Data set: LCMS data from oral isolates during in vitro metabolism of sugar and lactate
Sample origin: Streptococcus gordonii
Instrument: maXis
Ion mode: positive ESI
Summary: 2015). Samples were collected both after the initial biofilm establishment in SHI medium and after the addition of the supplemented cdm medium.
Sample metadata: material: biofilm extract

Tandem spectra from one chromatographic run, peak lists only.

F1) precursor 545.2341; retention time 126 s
M/Z	Height
283.1044	999
284.1083	306
545.2347	268
159.0893	95
399.1697	92
419.1393	88
332.1588	77
302.1126	68
256.1432	66
313.1465	59
327.1168	58
169.1310	57
331.1566	57
171.0740	56
373.1729	55
203.0988	51
226.1530	50
285.0874	49
377.1526	49
143.0797	48
413.6658	47
414.7207	47
130.0495	46
529.2311	43
543.2589	42
378.1234	41
285.1042	39
136.0735	39
415.2278	39
489.7377	39
227.1027	38
400.6671	38
305.1126	36
418.1791	36
214.0952	35
458.7409	35

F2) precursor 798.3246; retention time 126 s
M/Z	Height
798.3249	999
335.1347	309
428.1746	195
389.1683	191
576.2423	184
795.3720	160
157.0956	154
410.1616	148
392.1546	144
633.2563	137
336.1391	131
618.8174	131
780.3073	131
364.1609	128
651.2552	126
594.2567	119
342.2047	113
622.2774	111
368.1895	108
392.6566	108
393.1592	108
509.1508	108
781.3096	108
205.0868	107
568.7093	105
500.2358	104
658.2296	104
409.2052	102
612.3292	99
633.2882	99
140.0700	98
266.0939	98
347.1446	98
430.1638	98
638.2357	98
186.0957	96

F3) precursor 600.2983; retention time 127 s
M/Z	Height
430.1919	999
189.0856	801
600.2953	715
171.0764	676
412.2200	530
242.1116	310
431.1966	239
214.1161	235
413.2221	211
188.1057	109
172.0778	97
384.2167	97
260.1233	96
299.1312	96
417.1827	90
243.1152	88
143.0795	87
190.0895	81
472.2347	77
452.6953	75
472.7003	75
253.1241	74
432.1924	74
337.2653	73
327.1707	71
355.1607	70
585.2732	68
143.1224	63
426.2144	63
159.1147	62
180.0773	62
196.1398	62
364.0958	62
369.1295	62
201.1381	61
144.1219	60

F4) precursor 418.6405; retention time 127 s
M/Z	Height
229.1537	999
270.1805	546
127.0871	494
406.8333	438
228.1296	433
283.0923	422
224.0866	412
232.0661	407
416.2500	407
200.1073	396
176.0513	381
116.0722	376
173.8270	376
242.1943	376
341.2178	376
115.0534	371
410.6920	371
262.1061	366
366.1147	366
225.1216	360
159.1096	355
231.1636	355
305.1404	355
330.0997	355
227.1507	350
376.9980	345
116.0565	340
141.1012	340
377.9956	340
387.6719	340
234.0653	335
360.6974	335

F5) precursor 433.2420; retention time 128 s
M/Z	Height
433.2383	999
261.1207	482
239.1325	268
344.1688	232
336.1910	220
305.1112	204
129.1019	196
262.1161	194
334.1667	190
138.0504	184
349.1349	180
271.1496	157
330.6662	155
371.2815	151
313.1288	149
155.1209	147
268.0323	147
348.1242	147
366.6788	145
174.0948	143
400.6511	143
394.1407	141
144.0812	139
277.0872	137
393.1852	137
132.0990	135
299.1386	135
307.1794	135
233.1104	133
237.1261	133
147.0394	129
225.1127	129
389.0996	129
368.1169	127
387.1510	127
335.0911	125

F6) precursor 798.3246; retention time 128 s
M/Z	Height
798.3220	999
389.1679	383
242.1122	367
446.1836	350
157.0943	278
364.1604	242
185.0897	209
266.1166	187
155.0798	183
705.9705	178
335.1382	171
794.3469	160
630.2664	154
390.1624	151
651.2710	134
465.2240	133
129.0623	131
171.0740	129
211.1237	129
347.1346	129
321.9949	120
218.1003	118
646.2446	118
124.0763	116
760.8250	114
353.1626	113
794.3853	113
366.1379	109
387.0727	109
422.2015	109
498.2303	109
533.2168	109
780.3198	109
329.1407	107
382.1704	107
478.0708	107

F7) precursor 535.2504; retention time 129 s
M/Z	Height
535.2502	999
242.1125	397
171.0760	325
143.0792	242
532.7786	217
389.1812	134
120.0766	110
195.0787	107
390.1773	104
173.0922	95
127.0860	93
383.1902	91
214.1181	88
313.1464	85
261.1225	80
382.1706	78
419.1362	78
291.1078	77
318.1432	73
288.0733	72
327.1164	72
360.6824	72
433.1741	72
415.2501	71
460.2177	70
479.2727	70
504.2590	70
407.1988	68
512.1912	68
189.0831	67
230.1420	67
233.1282	67
145.0936	65
183.0755	65
147.0779	65
268.1281	65

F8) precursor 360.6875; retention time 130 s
M/Z	Height
360.6861	999
110.0714	125
116.0710	90
303.1535	84
176.1182	74
289.1593	73
129.1009	67
226.1166	31
223.1530	30
235.1139	28
209.0908	27
181.0615	26
139.0887	25
156.0792	25
351.6794	23
352.1798	22
195.1502	20
183.0755	20
166.0608	19
151.0923	19
337.1497	19
299.0617	19
239.1374	18
290.1648	18
344.8273	17
251.1512	17
352.6811	16
163.0732	16
234.1235	16
218.0651	15
321.1254	15
358.2232	15
336.9275	15
348.0388	15
312.1593	14
165.0637	14

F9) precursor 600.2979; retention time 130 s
M/Z	Height
430.1924	999
189.0871	915
600.2972	753
171.0758	665
412.2172	628
242.1130	481
431.1935	216
214.1194	179
299.1337	162
143.0816	143
413.2191	143
432.1981	111
190.0884	109
188.1003	104
243.1146	80
417.1844	80
143.1183	70
384.2220	63
260.1278	58
169.1350	57
172.0814	54
558.1796	49
317.1388	47
261.1230	44
185.0894	44
414.2183	44
263.1092	43
318.1248	43
505.2068	42
548.2094	40
526.2672	39
406.1553	38
341.1809	37
326.0287	36
472.2326	36
156.0842	35

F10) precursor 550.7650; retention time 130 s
M/Z	Height
486.7340	999
550.7667	652
487.2322	495
446.2252	461
187.0700	326
171.0767	325
487.7370	246
392.2229	197
143.0807	182
159.0747	176
438.1982	165
447.2228	155
414.2306	151
357.1737	150
129.1016	133
297.1524	133
540.7518	133
549.2575	132
370.1689	121
415.2442	116
436.1769	112
454.2296	112
300.1151	110
129.0669	106
286.1366	103
387.2184	101
499.2496	99
488.2327	97
335.1143	96
244.1640	95
383.1933	92
387.1729	91
299.1448	90
417.1949	89
542.2612	89
422.7416	83

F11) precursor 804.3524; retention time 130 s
M/Z	Height
804.3552	999
373.1722	685
228.1375	183
570.2386	160
412.1736	150
276.1216	144
304.1227	135
616.2725	135
374.1722	134
127.0871	132
210.1042	131
801.3283	126
182.9570	124
210.1228	124
802.3815	122
352.1386	121
335.1289	118
444.1907	118
633.6937	118
644.0109	116
770.2852	113
488.1096	111
659.1541	111
181.0917	108
180.1013	106
350.1857	106
677.3139	106
442.1253	104
494.2227	104
753.7110	104
148.0402	103
152.0307	103
200.1402	103
507.0515	103
787.3616	103
371.1474	101

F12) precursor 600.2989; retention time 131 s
M/Z	Height
189.0867	999
430.1927	782
242.1130	557
600.2970	528
171.0760	511
412.2180	405
143.0811	190
431.1942	170
190.0877	155
214.1174	130
413.2195	130
188.0996	100
260.1214	96
243.1143	90
143.1176	88
299.1366	86
172.0800	66
271.1402	60
129.1008	54
384.2215	51
185.0916	50
355.1614	38
433.1782	35
385.2211	31
300.1354	31

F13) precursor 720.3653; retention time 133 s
M/Z	Height
720.3675	999
253.1268	387
428.2121	323
606.2948	239
577.3138	231
251.1534	227
468.2481	215
110.0700	207
622.0258	194
337.1490	190
156.0734	186
605.3058	172
647.6826	164
550.7708	156
578.3068	154
478.2494	152
577.3875	150
189.0777	145
355.1645	143
411.1881	143
330.1635	141
501.6614	137
468.3691	133
157.0753	131
166.0676	131
187.0063	131
130.0977	129
341.1196	129
209.0238	127
672.0984	123
367.1936	119
493.2190	119
554.2183	119
561.7448	119
491.2247	117
494.0945	117

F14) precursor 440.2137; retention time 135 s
M/Z	Height
337.1861	999
365.1842	625
338.1865	605
169.1343	543
272.1624	299
440.2119	242
327.1221	208
326.1726	195
432.6814	171
366.1865	167
422.2012	167
266.1102	163
170.0725	148
431.1882	146
267.1232	143
419.2177	141
102.0580	139
407.1788	135
392.1418	133
127.0860	130
278.7429	130
387.6721	126
389.6535	126
414.1194	124
378.1622	122
403.1648	122
242.1325	120
273.1624	120
280.1035	120
390.4671	120
175.1126	118
230.1098	118
368.7780	118
129.0692	116
188.0147	116
191.0779	116

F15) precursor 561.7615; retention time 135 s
M/Z	Height
561.7615	999
260.1177	298
371.2232	236
392.2171	228
531.2050	210
329.1591	197
499.2390	179
433.2053	167
369.1949	165
452.7252	155
523.6317	153
202.1244	147
472.7143	147
527.2383	147
335.1535	145
457.1398	143
530.2101	143
357.1718	141
281.9651	137
381.1986	135
487.7361	135
254.1480	133
249.0712	131
261.1341	131
359.1420	131
187.1452	129
362.1580	129
374.6672	129
442.2504	129
483.2151	129
112.0832	127
245.1363	127
392.7159	127
358.1781	125
493.2146	125
501.9779	125

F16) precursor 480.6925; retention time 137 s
M/Z	Height
392.2181	999
480.6906	977
387.6741	456
429.1743	360
392.7207	349
330.1224	303
373.1532	272
385.6578	269
414.2319	266
414.6669	210
336.1171	208
413.2209	200
478.2349	200
393.2243	199
386.1556	187
129.0641	181
364.1415	168
155.0773	162
415.2308	162
284.1324	159
157.0962	154
473.2056	154
175.1038	147
285.1646	147
394.1646	147
429.6753	147
172.1049	142
380.1385	138
301.1880	133
365.1129	133
388.6746	133
437.1888	131
296.1116	128
400.2132	123
360.1509	122
465.1712	120

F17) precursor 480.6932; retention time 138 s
M/Z	Height
480.6901	999
387.6744	224
385.6633	96
388.1690	86
416.6585	83
284.1546	79
408.6511	79
478.2479	79
456.6931	71
387.1545	70
393.2160	70
408.1567	70
249.0660	65
268.1306	65
425.8408	65
221.0997	61
429.6687	61
470.7180	60
231.0628	59
328.7149	59
364.1544	59
405.1646	58
422.1730	58
386.1649	57
244.1308	57
192.0806	56
407.6688	56
330.1307	55
392.1497	55
415.1593	55
115.0854	54
393.2269	54
394.1448	53
437.1767	53
454.1575	51
138.0657	50

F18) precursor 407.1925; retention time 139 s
M/Z	Height
407.1926	999
213.1211	784
171.0747	696
260.1216	479
120.0805	341
261.1248	275
233.1294	252
189.0859	238
332.1517	198
166.0881	184
129.1021	182
289.0808	182
385.1683	182
328.1631	180
147.0768	177
214.1127	177
280.0568	177
282.1222	173
359.1215	173
205.1604	166
351.1199	163
232.0905	161
298.1143	161
343.6642	161
206.0650	159
224.0986	159
104.0521	156
349.8456	156
130.9994	154
215.0106	154
283.1293	154
299.0595	154
388.2130	154
396.1783	154
173.1298	152
181.1391	152

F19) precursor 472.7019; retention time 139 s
M/Z	Height
472.6962	999
470.2529	385
465.6983	229
155.0785	217
408.6605	185
147.0750	180
400.6838	174
187.0733	146
244.0873	142
421.1886	128
352.1708	125
127.0837	123
225.1157	118
244.1302	118
159.0728	115
212.1089	115
431.2184	115
181.0962	114
339.1630	113
330.1742	112
462.2169	111
414.1939	105
444.6816	104
401.1835	102
300.1582	101
357.1750	100
460.2085	100
365.2188	96
257.1198	95
154.0964	92
258.0973	92
409.1588	92
424.8966	91
429.2013	90
438.2058	90
226.1189	88

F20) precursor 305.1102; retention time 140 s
M/Z	Height
305.1106	999
290.1069	267
249.0749	236
213.0511	190
152.0454	172
162.0705	170
262.1089	152
181.0614	146
296.1138	146
242.0952	139
167.0487	137
146.0564	135
286.0501	132
141.0137	130
116.9956	128
128.0740	128
175.0785	128
267.1891	128
272.1304	128
285.0883	128
286.2117	128
289.1180	128
270.0987	126
184.9436	123
258.8012	123
143.1208	121
158.0521	121

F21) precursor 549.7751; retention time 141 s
M/Z	Height
549.7727	999
486.7343	936
414.2343	774
187.0722	590
244.1647	452
487.2378	387
159.0753	349
402.1613	329
171.0766	316
487.7389	280
300.1121	266
446.2218	260
258.1099	259
315.1299	225
415.2379	203
143.0804	180
256.1646	175
488.2464	174
521.7322	170
384.1462	162
457.2266	155
403.1692	148
456.7420	148
436.1762	147
464.7076	141
286.1411	138
301.1853	137
541.7685	137
540.7750	126
240.0957	118
541.2729	110
230.1179	106
333.1796	103
414.1576	102
379.1547	101
129.0996	101

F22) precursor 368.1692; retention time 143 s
M/Z	Height
368.1689	999
329.1027	205
215.1379	132
301.0855	125
345.1528	123
268.1237	122
345.0748	112
350.1623	112
299.1767	110
362.1710	108
366.1359	108
180.0667	105
327.0629	105
329.0270	102
347.1115	100
365.8069	100
353.2152	98
361.6508	97
321.1224	96
333.0956	96
358.0831	92
260.0932	91
308.0749	91
330.1430	90
213.0832	88
171.0752	87
266.1168	84
325.1510	84
337.1451	84
206.0622	83
186.0632	81
277.0706	81

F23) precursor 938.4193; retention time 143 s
M/Z	Height
938.4171	999
582.2818	487
752.3530	423
583.2899	230
454.1920	144
438.2007	120
171.0798	114
268.1270	113
212.0966	93
493.2388	92
485.2291	86
854.4233	85
584.2941	83
313.1819	75
284.1288	74
357.1371	72
753.3599	71
169.0974	70
754.3475	69
297.1526	68
460.6742	67
740.3142	67
746.3969	67
283.1059	66
315.1743	66
549.2400	66
644.0463	66
439.1990	64
241.1468	63
567.2358	63
615.2880	63
335.1218	62
339.1676	62
624.2574	62
530.5999	61
440.2519	60

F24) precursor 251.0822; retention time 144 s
M/Z	Height
251.0837	999
249.1253	291
198.1379	209
187.0064	164
96.0804	159
188.0857	147
213.0583	147
129.1009	142
143.0750	142
191.0450	140
204.0929	140
133.0357	137
135.0425	135
179.0613	132
167.9168	130
228.1568	128
144.0790	116
212.0589	116
133.9669	113
225.1099	113
151.0068	111
119.0713	108
235.1599	108
248.0836	108
231.1517	106
245.1738	99
242.1480	65
203.1104	58
210.9533	58

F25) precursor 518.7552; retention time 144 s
M/Z	Height
318.1292	999
481.2387	414
396.1828	389
516.7042	373
518.7530	348
517.2133	346
471.2173	334
517.2543	302
244.1274	290
226.1164	283
143.0829	268
242.1141	253
495.2493	250
425.7284	236
467.1684	236
516.2419	227
339.1614	220
204.0964	217
472.2204	217
285.1554	214
417.7116	212
177.1016	211
438.2288	202
284.1223	193
155.0828	192
172.1050	183
510.7448	174
115.0869	162
502.2368	159
171.0760	156
187.0745	150
402.6614	150
511.2481	150
368.1718	147
515.7423	143
516.2123	143

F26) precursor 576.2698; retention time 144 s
M/Z	Height
189.0864	999
464.7142	395
576.2717	307
567.2599	269
454.2217	199
375.1502	195
396.1869	190
567.7510	176
573.2316	165
573.7427	161
465.2137	160
171.0766	148
465.7295	139
447.1849	132
272.1547	130
173.0915	125
290.1449	125
227.1382	118
261.1181	117
458.1854	115
400.6804	114
190.0849	112
415.1206	111
546.2777	111
574.2813	109
566.7557	104
159.0748	103
213.1268	101
389.1768	101
143.1177	100
226.1199	100
493.2346	98
573.2747	94
467.1875	92
155.0833	91
497.9377	88

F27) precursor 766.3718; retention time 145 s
M/Z	Height
766.3726	999
764.3511	262
638.3137	261
639.3121	194
371.1884	128
541.2573	98
256.1283	98
626.3132	76
268.1263	75
466.2318	71
523.2512	64
459.1881	64
299.1389	62
408.1854	62
171.0736	54
173.0902	52
155.0818	48
525.1953	48
226.1192	46
620.3040	46
325.1545	45
396.1830	45
372.1947	44
585.2354	44
479.2309	43
505.2360	42
428.2123	41
542.2635	41
642.3406	40
437.1850	40
627.3124	40
351.1667	39
588.2676	39
339.1650	38
563.6430	38
695.3315	38

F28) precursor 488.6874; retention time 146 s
M/Z	Height
259.1141	999
488.6864	728
486.2466	273
360.1326	232
260.1200	143
200.1030	127
257.1272	124
265.1154	110
370.2048	105
388.6645	101
395.6608	96
229.1020	95
486.7400	90
309.1262	87
342.2075	87
129.0635	87
155.0821	84
227.1389	82
143.1203	81
231.0943	81
141.0629	79
169.1321	79
197.1294	79
244.1295	79
171.0754	77
145.0972	75
242.1140	75
229.1567	72
268.1271	71
453.1653	70
242.1476	69
287.1342	69
423.1979	68
426.6588	67
279.0710	61
486.6951	61

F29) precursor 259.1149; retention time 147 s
M/Z	Height
259.1162	999
136.0737	87
153.0238	85
257.2449	67
170.0578	64
235.0501	61
129.0602	59
189.0395	58
226.1652	57
217.0393	56
142.0201	55
202.0482	53
235.0745	52
241.1519	51
177.1046	50
187.0745	50
188.0737	48
197.0273	48
147.1140	47
225.0771	47
98.0549	46
199.0213	46
107.0866	45
103.0497	44
169.0495	42
195.0990	42
151.0435	41
214.9495	41
130.0498	40
159.0019	40
124.0055	39
211.0872	39
207.0451	38
171.0755	38
185.1225	37

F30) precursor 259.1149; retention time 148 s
M/Z	Height
259.1145	999
107.0454	108
120.0784	98
236.0549	81
191.0257	75
196.0619	72
177.0616	70
246.1033	66
255.0849	66
190.0862	63
150.0593	62
110.0352	59
170.0729	58
215.1371	58
120.0113	57
169.0871	56
250.0560	56
236.1405	55
143.0809	55
188.0775	55
130.0480	54
158.0096	54
171.0779	54
182.1665	53
196.1232	53
244.1652	53
135.1189	52
241.1024	52
207.0462	51
222.0300	51
235.0470	51
169.0457	50
242.0210	50
253.0927	50

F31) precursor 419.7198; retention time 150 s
M/Z	Height
334.1775	999
244.1296	450
187.1085	320
381.6534	279
143.0805	249
334.6774	243
374.1558	232
127.0866	226
384.1973	222
419.7253	222
171.0769	219
401.6678	211
268.1253	205
410.1778	192
417.1693	189
197.1027	185
355.1704	183
357.1674	181
255.1459	170
335.1801	166
200.0643	151
345.8853	149
107.0536	138
353.7016	138
156.9682	136
418.1713	134
341.1491	132
217.1639	130
227.1074	130
239.1164	130
262.0741	130
339.1656	130
374.6746	130
396.1877	130
367.1518	128
404.6729	126

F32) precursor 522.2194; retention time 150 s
M/Z	Height
318.1297	999
171.0762	147
522.2162	134
319.1338	130
143.0812	99
300.1137	58
120.0808	58
144.0813	47
266.1201	42
389.1784	40
148.0610	39
127.0865	38
205.0836	38
129.1030	36
215.1137	35
228.1310	35
189.0860	34
145.0984	33
437.1985	33
244.1260	32
382.1980	31
155.0805	31

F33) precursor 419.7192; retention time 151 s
M/Z	Height
334.1778	999
334.6864	244
143.1155	233
417.6721	169
187.1072	168
242.1480	153
300.1896	136
171.0717	127
155.0852	123
382.1630	118
390.4713	112
372.1490	110
249.1461	109
171.1159	105
143.0816	104
381.1444	92
381.1716	91
412.7034	91
157.1022	90
401.2292	90
253.1244	89
375.1420	88
282.1591	86
357.1611	86
380.2047	85
358.1735	83
417.1714	83
193.0639	82
335.1838	82
297.1183	80
315.6699	80
401.6719	80
215.1344	78
270.1088	78
387.8134	78

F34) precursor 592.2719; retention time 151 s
M/Z	Height
388.1823	999
171.0755	998
592.2680	971
242.1122	719
517.2389	551
446.2028	373
590.2957	304
143.0795	277
214.1182	247
590.2010	247
478.2488	242
389.1859	211
243.1137	191
172.0797	190
478.7520	174
363.2031	172
370.1713	168
518.2416	163
147.0764	156
313.1478	151
120.0784	143
177.1059	142
576.7949	140
167.0797	137
418.2109	133
286.1589	131
148.0601	124
318.1279	123
405.7386	119
442.2388	119
589.2900	113
215.0789	106
444.1537	105
385.2232	100
427.2277	100
432.1725	100

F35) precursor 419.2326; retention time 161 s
M/Z	Height
334.1790	999
334.6802	349
143.1175	196
171.1129	95
171.0758	95
335.1796	94
255.1436	89
143.0798	83
249.1437	72
312.1640	71
419.2357	52
400.2275	47
155.0822	42
401.2329	34
390.7216	31

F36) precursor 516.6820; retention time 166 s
M/Z	Height
516.6815	999
336.1240	173
401.1461	163
359.1279	153
509.6903	117
434.1344	106
350.1191	84
286.0955	69
467.5339	68
479.1582	67
479.6686	62
472.1627	60
308.1128	55
189.0865	52
345.1231	51
496.7435	49
424.6520	43
510.2014	43
513.9944	43
354.1695	42
378.1389	41
344.6537	41
469.8735	40
199.1067	39
401.9270	39
438.2182	39
480.1925	39

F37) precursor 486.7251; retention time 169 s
M/Z	Height
486.7238	999
260.1221	987
318.1260	983
171.0764	680
143.1195	657
242.1152	588
171.1133	569
244.1376	503
442.1969	484
425.2060	476
257.1270	469
396.1912	450
129.0670	442
286.1389	423
299.1700	423
314.1680	415
215.1392	403
139.0873	400
233.0893	377
268.1361	373
476.3541	369
484.2680	342
197.1260	338
363.7128	338
285.1611	330
391.1914	330
341.1704	327
415.1670	327
329.1700	323
400.1777	311
396.2210	307
309.1204	300
332.6564	300
477.7269	300
254.1086	296
428.1596	296

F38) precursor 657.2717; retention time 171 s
M/Z	Height
332.1451	999
655.3401	668
485.2337	386
657.2740	326
171.0762	172
235.0908	167
157.0962	163
333.1466	163
315.1646	160
185.0923	157
226.1173	145
169.0957	127
339.1650	120
268.1286	117
155.0817	106
639.2604	103
311.1728	101
486.2401	90
218.1117	78
227.0662	76
217.0813	65
141.1026	65
316.1722	60
127.0859	58
148.0600	55
396.1874	54
510.2192	53
372.1866	51
167.0828	49
373.1910	47
566.2878	47
301.1540	45
244.1292	44
198.1290	43
270.1352	40
314.1313	40

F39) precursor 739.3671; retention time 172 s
M/Z	Height
739.3661	999
735.8400	303
736.3497	256
432.2090	175
341.2192	175
260.1232	164
736.8461	148
408.2284	145
183.1491	140
171.0748	135
155.0810	130
300.1189	125
526.7531	124
256.1297	120
478.7331	109
699.3465	109
437.1808	106
261.1247	102
695.2101	101
358.1548	95
380.1386	92
379.1670	92
655.3361	91
226.1174	89
459.2107	89
262.1360	88
400.2215	88
268.1274	87
286.1394	87
197.0916	86
558.7399	84
574.7916	84
340.1465	83
693.3144	82
398.2397	80
737.8342	78

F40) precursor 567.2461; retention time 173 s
M/Z	Height
246.1075	999
171.0766	251
567.2469	224
521.2336	182
450.1962	143
120.0785	117
247.1102	107
315.1361	99
242.1179	94
540.2430	91
143.0821	89
228.0964	84
441.2052	80
469.2003	78
370.1728	77
341.1445	76
565.2554	74
372.1486	70
314.1649	69
188.1044	68
530.2262	62
313.1499	61
393.1843	60
501.2091	60
565.2886	58
565.7299	57
398.2034	56
127.0838	56
565.6055	54
259.1382	53
414.2453	53
542.2141	51
358.1678	51
523.2330	48
299.1336	48
227.1150	47
